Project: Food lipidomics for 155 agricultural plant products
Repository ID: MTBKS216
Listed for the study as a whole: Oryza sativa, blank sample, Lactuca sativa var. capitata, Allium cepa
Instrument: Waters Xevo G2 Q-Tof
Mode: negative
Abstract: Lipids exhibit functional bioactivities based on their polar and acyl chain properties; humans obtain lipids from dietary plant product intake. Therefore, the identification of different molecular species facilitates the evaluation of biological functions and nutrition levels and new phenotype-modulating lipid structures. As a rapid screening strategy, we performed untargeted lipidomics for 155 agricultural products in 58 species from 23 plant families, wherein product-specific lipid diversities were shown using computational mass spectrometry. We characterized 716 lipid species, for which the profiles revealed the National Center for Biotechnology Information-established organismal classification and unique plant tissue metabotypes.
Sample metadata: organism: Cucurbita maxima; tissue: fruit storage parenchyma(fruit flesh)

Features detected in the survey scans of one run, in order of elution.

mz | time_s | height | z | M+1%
322.709 | 518 | 2.8e2 | - | -
127.055 | 519 | 3.0e2 | - | -
696.469 | 519 | 3.2e2 | - | -
729.398 | 519 | 2.0e2 | - | -
672.479 | 519 | 5.1e2 | - | -
199.811 | 519 | 3.7e2 | - | -
139.007 | 519 | 3.3e2 | - | -
756.443 | 519 | 2.2e2 | - | -
257.819 | 519 | 2.1e2 | - | -
160.894 | 519 | 1.9e2 | - | -
197.805 | 519 | 6.1e2 | - | -
754.424 | 519 | 3.9e2 | - | -
106.042 | 519 | 2.7e2 | - | -
182.839 | 519 | 2.0e2 | - | -
144.881 | 520 | 4.6e2 | - | -
199.806 | 520 | 4.3e2 | - | -
737.441 | 520 | 2.5e2 | - | -
320.713 | 520 | 2.3e2 | - | -
695.470 | 520 | 6.0e2 | - | -
123.057 | 520 | 2.2e2 | - | -
767.413 | 521 | 2.7e2 | - | -
754.438 | 521 | 2.4e2 | - | -
768.430 | 521 | 1.9e2 | - | -
320.719 | 521 | 3.9e2 | - | -
134.038 | 521 | 3.4e2 | - | -
756.457 | 521 | 3.3e2 | - | -
174.958 | 522 | 6.3e2 | - | -
162.839 | 522 | 3.7e2 | - | -
769.433 | 522 | 3.2e2 | - | -
127.052 | 522 | 2.0e2 | - | -
221.842 | 522 | 2.1e2 | - | -
754.424 | 523 | 3.8e2 | - | -
123.059 | 523 | 2.4e2 | - | -
226.905 | 523 | 3.8e2 | - | -
793.436 | 523 | 3.4e2 | - | -
110.040 | 523 | 2.3e2 | - | -
182.837 | 523 | 2.0e2 | - | -
167.877 | 524 | 2.2e2 | - | -
789.400 | 524 | 3.5e2 | - | -
728.412 | 524 | 2.3e2 | - | -
322.713 | 524 | 5.6e2 | - | -
767.423 | 525 | 3.8e2 | - | -
181.936 | 525 | 2.0e2 | - | -
727.415 | 525 | 3.2e2 | - | -
737.439 | 525 | 2.6e2 | - | -
146.963 | 526 | 2.5e2 | - | -
791.424 | 526 | 2.4e2 | - | -
755.448 | 526 | 4.3e2 | - | -
142.885 | 526 | 3.3e2 | - | -
485.282 | 526 | 2.8e2 | - | -
789.405 | 526 | 2.5e2 | - | -
698.487 | 526 | 2.5e2 | - | -
169.835 | 526 | 2.4e2 | - | -
221.845 | 526 | 2.3e2 | - | -
219.844 | 527 | 3.4e2 | - | -
216.911 | 527 | 2.1e2 | - | -
697.486 | 528 | 5.4e2 | - | -
699.501 | 528 | 2.6e2 | - | -
320.726 | 528 | 2.4e2 | - | -
163.057 | 528 | 2.3e2 | - | -
106.041 | 528 | 1.9e2 | - | -
694.467 | 529 | 4.9e2 | - | -
754.428 | 529 | 4.1e2 | - | -
761.437 | 529 | 3.7e2 | - | -
695.461 | 529 | 5.6e2 | - | -
106.046 | 529 | 2.2e2 | - | -
146.883 | 529 | 2.2e2 | - | -
169.880 | 529 | 3.6e2 | - | -
697.481 | 530 | 3.6e2 | - | -
789.404 | 530 | 3.4e2 | - | -
727.406 | 530 | 2.7e2 | - | -
733.473 | 530 | 2.3e2 | - | -
485.276 | 530 | 2.1e2 | - | -
130.044 | 530 | 1.9e2 | - | -
195.808 | 530 | 4.4e2 | - | -
121.040 | 530 | 2.4e2 | - | -
322.714 | 530 | 4.5e2 | - | -
324.708 | 531 | 3.5e2 | - | -
128.033 | 531 | 2.2e2 | - | -
137.030 | 531 | 2.4e2 | - | -
692.440 | 531 | 6.5e2 | - | -
146.965 | 532 | 2.1e2 | - | -
756.453 | 532 | 2.1e2 | - | -
136.050 | 532 | 2.0e2 | - | -
142.885 | 532 | 2.7e2 | - | -
199.808 | 532 | 3.9e2 | - | -
322.720 | 532 | 3.2e2 | - | -
791.412 | 533 | 2.4e2 | - | -
699.492 | 533 | 2.0e2 | - | -
695.471 | 533 | 7.0e2 | - | -
146.881 | 533 | 2.5e2 | - | -
124.052 | 533 | 2.2e2 | - | -
732.448 | 533 | 2.4e2 | - | -
134.036 | 534 | 2.6e2 | - | -
694.450 | 534 | 6.1e2 | - | -
221.844 | 534 | 2.3e2 | - | -
199.805 | 534 | 3.6e2 | - | -
696.470 | 534 | 2.4e2 | - | -
127.050 | 534 | 2.4e2 | - | -
146.962 | 534 | 2.2e2 | - | -
672.475 | 535 | 6.4e2 | - | -
769.427 | 535 | 2.4e2 | - | -
324.710 | 535 | 1.8e2 | - | -
697.479 | 535 | 3.5e2 | - | -
755.414 | 535 | 1.9e2 | - | -
767.420 | 536 | 4.1e2 | - | -
123.061 | 536 | 2.8e2 | - | -
187.943 | 536 | 2.5e2 | - | -
322.718 | 537 | 4.4e2 | - | -
698.477 | 537 | 1.9e2 | - | -
728.411 | 537 | 2.6e2 | - | -
169.873 | 537 | 2.3e2 | - | -
732.446 | 537 | 4.6e2 | - | -
124.051 | 537 | 4.0e2 | - | -
737.441 | 537 | 2.1e2 | - | -
107.023 | 537 | 1.9e2 | - | -
324.714 | 537 | 2.0e2 | - | -
727.411 | 538 | 3.2e2 | - | -
322.712 | 538 | 6.7e2 | - | -
695.462 | 538 | 6.6e2 | - | -
739.450 | 538 | 2.6e2 | - | -
672.473 | 538 | 6.1e2 | - | -
732.456 | 538 | 4.8e2 | - | -
769.430 | 539 | 2.8e2 | - | -
729.436 | 539 | 1.9e2 | - | -
123.055 | 539 | 2.2e2 | - | -
699.507 | 539 | 2.0e2 | - | -
219.844 | 539 | 2.8e2 | - | -
146.967 | 539 | 2.4e2 | - | -
160.840 | 539 | 2.2e2 | - | -
146.879 | 539 | 2.1e2 | - | -
430.624 | 539 | 2.0e2 | - | -
288.754 | 540 | 2.0e2 | - | -
696.463 | 540 | 2.4e2 | - | -
127.049 | 541 | 2.2e2 | - | -
195.809 | 541 | 5.6e2 | - | -
696.474 | 541 | 2.6e2 | - | -
789.406 | 541 | 4.7e2 | - | -
755.437 | 542 | 2.3e2 | - | -
124.053 | 542 | 2.7e2 | - | -
732.451 | 542 | 3.1e2 | - | -
754.438 | 542 | 3.0e2 | - | -
768.437 | 542 | 2.0e2 | - | -
694.464 | 543 | 4.1e2 | - | -
673.487 | 543 | 2.3e2 | - | -
485.286 | 543 | 2.6e2 | - | -
318.723 | 543 | 2.7e2 | - | -
219.847 | 543 | 2.6e2 | - | -
695.475 | 543 | 5.5e2 | - | -
199.803 | 543 | 3.4e2 | - | -
234.873 | 543 | 2.8e2 | - | -
137.034 | 543 | 2.1e2 | - | -
811.391 | 544 | 2.5e2 | - | -
324.718 | 544 | 2.4e2 | - | -
791.424 | 544 | 2.3e2 | - | -
727.428 | 544 | 2.0e2 | - | -
322.712 | 544 | 2.8e2 | - | -
698.489 | 544 | 2.3e2 | - | -
694.444 | 544 | 3.9e2 | - | -
727.404 | 544 | 2.1e2 | - | -
672.473 | 544 | 6.1e2 | - | -
146.879 | 544 | 2.0e2 | - | -
216.904 | 545 | 2.6e2 | - | -
181.939 | 545 | 2.1e2 | - | -
734.458 | 545 | 3.4e2 | - | -
106.041 | 545 | 2.4e2 | - | -
320.716 | 545 | 2.6e2 | - | -
767.430 | 545 | 2.3e2 | - | -
789.406 | 545 | 2.8e2 | - | -
695.463 | 546 | 6.2e2 | - | -
756.447 | 546 | 1.9e2 | - | -
694.455 | 546 | 4.4e2 | - | -
732.443 | 546 | 3.1e2 | - | -
130.041 | 547 | 5.3e2 | - | -
322.722 | 547 | 4.2e2 | - | -
109.043 | 547 | 5.1e2 | - | -
769.432 | 547 | 1.8e2 | - | -
226.897 | 549 | 2.5e2 | - | -
168.040 | 549 | 1.8e2 | - | -
137.010 | 549 | 1.9e2 | - | -
182.837 | 549 | 2.2e2 | - | -
160.838 | 550 | 2.0e2 | - | -
221.847 | 550 | 4.0e2 | - | -
694.466 | 550 | 4.0e2 | - | -
727.401 | 550 | 3.5e2 | - | -
698.486 | 550 | 1.9e2 | - | -
322.714 | 550 | 3.4e2 | - | -
157.934 | 550 | 2.0e2 | - | -
219.844 | 550 | 5.3e2 | - | -
195.812 | 551 | 6.6e2 | - | -
320.720 | 551 | 3.9e2 | - | -
146.968 | 551 | 1.8e2 | - | -
697.487 | 551 | 4.5e2 | - | -
146.881 | 551 | 2.1e2 | - | -
124.053 | 551 | 1.9e2 | - | -
789.402 | 552 | 3.6e2 | - | -
673.492 | 552 | 2.8e2 | - | -
324.717 | 552 | 2.2e2 | - | -
199.802 | 552 | 5.7e2 | - | -
692.444 | 552 | 5.2e2 | - | -
767.423 | 552 | 3.5e2 | - | -
485.287 | 553 | 2.8e2 | - | -
134.037 | 553 | 2.1e2 | - | -
694.468 | 553 | 3.4e2 | - | -
324.711 | 553 | 2.7e2 | - | -
737.436 | 553 | 2.1e2 | - | -
187.942 | 554 | 2.7e2 | - | -
320.720 | 554 | 3.2e2 | - | -
692.436 | 554 | 4.7e2 | - | -
732.458 | 554 | 3.3e2 | - | -
124.053 | 554 | 2.3e2 | - | -
120.056 | 554 | 2.1e2 | - | -
127.047 | 554 | 2.0e2 | - | -
694.457 | 555 | 4.3e2 | - | -
204.933 | 555 | 4.0e2 | - | -
768.429 | 555 | 2.1e2 | - | -
673.481 | 555 | 2.1e2 | - | -
110.040 | 555 | 3.3e2 | - | -
815.417 | 555 | 1.9e2 | - | -
201.803 | 555 | 1.8e2 | - | -
106.042 | 555 | 2.8e2 | - | -
146.968 | 555 | 2.2e2 | - | -
255.825 | 555 | 1.9e2 | - | -
136.051 | 556 | 3.9e2 | - | -
697.498 | 556 | 5.0e2 | - | -
320.715 | 556 | 4.9e2 | - | -
142.885 | 556 | 2.7e2 | - | -
769.431 | 556 | 3.0e2 | - | -
162.840 | 556 | 2.1e2 | - | -
322.718 | 556 | 4.7e2 | - | -
692.444 | 557 | 6.4e2 | - | -
195.813 | 557 | 5.5e2 | - | -
792.393 | 557 | 1.9e2 | - | -
123.056 | 557 | 4.0e2 | - | -
791.413 | 557 | 2.5e2 | - | -
789.406 | 557 | 3.2e2 | - | -
485.291 | 558 | 3.2e2 | - | -
107.024 | 558 | 2.7e2 | - | -
792.416 | 558 | 4.3e2 | - | -
139.008 | 558 | 3.4e2 | - | -
136.052 | 558 | 2.2e2 | - | -
221.843 | 558 | 2.0e2 | - | -
697.480 | 559 | 2.5e2 | - | -
318.719 | 559 | 1.9e2 | - | -
729.424 | 559 | 3.8e2 | - | -
732.442 | 559 | 3.9e2 | - | -
195.811 | 559 | 3.9e2 | - | -
162.843 | 559 | 2.1e2 | - | -
767.415 | 560 | 2.9e2 | - | -
150.070 | 560 | 2.4e2 | - | -
226.901 | 560 | 2.3e2 | - | -
197.807 | 561 | 4.7e2 | - | -
733.450 | 561 | 1.9e2 | - | -
123.057 | 561 | 2.2e2 | - | -
146.965 | 561 | 4.1e2 | - | -
672.471 | 561 | 5.3e2 | - | -
485.285 | 561 | 3.7e2 | - | -
696.464 | 561 | 3.3e2 | - | -
697.477 | 562 | 4.4e2 | - | -
322.716 | 562 | 2.8e2 | - | -
789.397 | 562 | 2.3e2 | - | -
219.844 | 562 | 2.5e2 | - | -
221.840 | 562 | 2.2e2 | - | -
150.062 | 562 | 2.4e2 | - | -
127.049 | 562 | 2.4e2 | - | -
126.030 | 563 | 2.5e2 | - | -
199.803 | 563 | 2.2e2 | - | -
320.719 | 563 | 4.3e2 | - | -
224.901 | 563 | 2.7e2 | - | -
139.013 | 563 | 2.0e2 | - | -
199.808 | 564 | 3.8e2 | - | -
195.807 | 564 | 2.6e2 | - | -
734.476 | 564 | 2.4e2 | - | -
181.936 | 564 | 1.9e2 | - | -
123.054 | 564 | 3.9e2 | - | -
106.041 | 564 | 3.4e2 | - | -
694.460 | 564 | 3.0e2 | - | -
732.447 | 564 | 2.9e2 | - | -
134.035 | 564 | 2.0e2 | - | -
692.439 | 565 | 4.7e2 | - | -
696.474 | 565 | 4.4e2 | - | -
673.477 | 565 | 2.1e2 | - | -
187.942 | 565 | 3.4e2 | - | -
124.054 | 565 | 3.0e2 | - | -
160.840 | 565 | 1.9e2 | - | -
139.007 | 565 | 2.9e2 | - | -
754.437 | 565 | 1.9e2 | - | -
430.634 | 566 | 2.0e2 | - | -
142.883 | 566 | 4.7e2 | - | -
148.051 | 566 | 3.5e2 | - | -
485.279 | 566 | 2.9e2 | - | -
729.412 | 566 | 1.9e2 | - | -
113.000 | 567 | 1.8e2 | - | -
767.422 | 567 | 6.8e2 | - | -
322.715 | 567 | 5.2e2 | - | -
673.464 | 567 | 2.6e2 | - | -
120.054 | 567 | 2.0e2 | - | -
694.450 | 568 | 5.5e2 | - | -
698.475 | 568 | 4.4e2 | - | -
428.624 | 568 | 3.0e2 | - | -
197.808 | 569 | 5.5e2 | - | -
195.813 | 569 | 4.1e2 | - | -
138.019 | 569 | 2.0e2 | - | -
789.409 | 569 | 3.1e2 | - | -
697.479 | 569 | 5.3e2 | - | -
751.374 | 569 | 2.0e2 | - | -
226.905 | 570 | 2.2e2 | - | -
216.912 | 570 | 2.0e2 | - | -
320.716 | 570 | 3.7e2 | - | -
199.804 | 570 | 3.4e2 | - | -
485.286 | 571 | 2.6e2 | - | -
124.046 | 571 | 2.2e2 | - | -
732.449 | 571 | 3.4e2 | - | -
697.489 | 571 | 3.1e2 | - | -
910.332 | 571 | 1.9e2 | - | -
124.052 | 572 | 2.8e2 | - | -
106.045 | 572 | 3.7e2 | - | -
142.885 | 573 | 3.7e2 | - | -
694.458 | 573 | 3.4e2 | - | -
697.474 | 573 | 6.9e2 | - | -
320.714 | 573 | 4.0e2 | - | -
138.019 | 573 | 2.3e2 | - | -
182.844 | 573 | 2.2e2 | - | -
195.811 | 574 | 6.8e2 | - | -
695.472 | 574 | 6.1e2 | 1 | 43
219.844 | 574 | 3.0e2 | - | -
767.414 | 574 | 4.7e2 | - | -
146.881 | 575 | 2.9e2 | - | -
756.431 | 575 | 3.6e2 | - | -
169.876 | 575 | 2.6e2 | - | -
110.034 | 575 | 2.1e2 | - | -
697.479 | 576 | 4.8e2 | - | -
769.407 | 576 | 2.4e2 | - | -
127.050 | 576 | 1.8e2 | - | -
694.443 | 576 | 4.0e2 | - | -
160.840 | 577 | 3.5e2 | - | -
756.449 | 577 | 2.2e2 | - | -
195.808 | 577 | 3.2e2 | - | -
767.424 | 577 | 1.8e2 | - | -
789.404 | 577 | 4.5e2 | - | -
107.020 | 577 | 2.2e2 | - | -
672.467 | 577 | 5.4e2 | - | -
195.813 | 578 | 4.7e2 | - | -
221.840 | 578 | 3.0e2 | - | -
672.481 | 579 | 6.2e2 | - | -
148.053 | 579 | 2.6e2 | - | -
182.837 | 579 | 2.4e2 | - | -
767.407 | 580 | 2.5e2 | - | -
673.484 | 580 | 1.8e2 | - | -
219.846 | 580 | 2.2e2 | - | -
320.714 | 581 | 4.2e2 | - | -
727.402 | 581 | 2.3e2 | - | -
123.054 | 581 | 6.0e2 | - | -
110.041 | 581 | 2.3e2 | - | -
134.035 | 581 | 2.3e2 | - | -
142.884 | 581 | 4.2e2 | - | -
754.421 | 581 | 3.3e2 | - | -
769.430 | 581 | 1.9e2 | - | -
124.052 | 582 | 3.1e2 | - | -
144.877 | 582 | 5.5e2 | - | -
697.476 | 582 | 5.5e2 | 1 | 51
694.448 | 582 | 4.2e2 | - | -
124.049 | 583 | 2.4e2 | - | -
673.466 | 583 | 2.1e2 | - | -
757.458 | 583 | 1.9e2 | - | -
197.807 | 583 | 4.8e2 | - | -
106.043 | 583 | 1.8e2 | - | -
732.434 | 583 | 2.9e2 | - | -
673.486 | 583 | 2.3e2 | - | -
320.718 | 583 | 3.4e2 | - | -
789.391 | 584 | 2.6e2 | - | -
756.440 | 584 | 2.4e2 | - | -
727.421 | 584 | 1.9e2 | - | -
110.034 | 584 | 2.2e2 | - | -
195.813 | 584 | 4.6e2 | - | -
791.401 | 584 | 2.4e2 | - | -
139.004 | 584 | 2.4e2 | - | -
134.037 | 584 | 1.8e2 | - | -
322.713 | 585 | 5.3e2 | - | -
148.053 | 585 | 2.0e2 | - | -
144.880 | 585 | 5.2e2 | - | -
195.810 | 585 | 5.4e2 | - | -
150.066 | 585 | 3.2e2 | - | -
136.051 | 585 | 2.9e2 | - | -
767.428 | 585 | 2.1e2 | - | -
324.715 | 585 | 2.0e2 | - | -
672.468 | 586 | 4.7e2 | - | -
199.803 | 586 | 4.2e2 | - | -
485.283 | 586 | 2.8e2 | - | -
694.440 | 586 | 5.8e2 | - | -
696.460 | 586 | 2.4e2 | - | -
142.879 | 586 | 3.2e2 | - | -
692.436 | 587 | 5.9e2 | - | -
181.939 | 587 | 2.8e2 | - | -
182.835 | 587 | 2.8e2 | - | -
789.405 | 587 | 2.6e2 | - | -
199.808 | 587 | 3.0e2 | - | -
160.841 | 587 | 2.5e2 | - | -
322.717 | 588 | 3.7e2 | - | -
146.880 | 588 | 2.2e2 | - | -
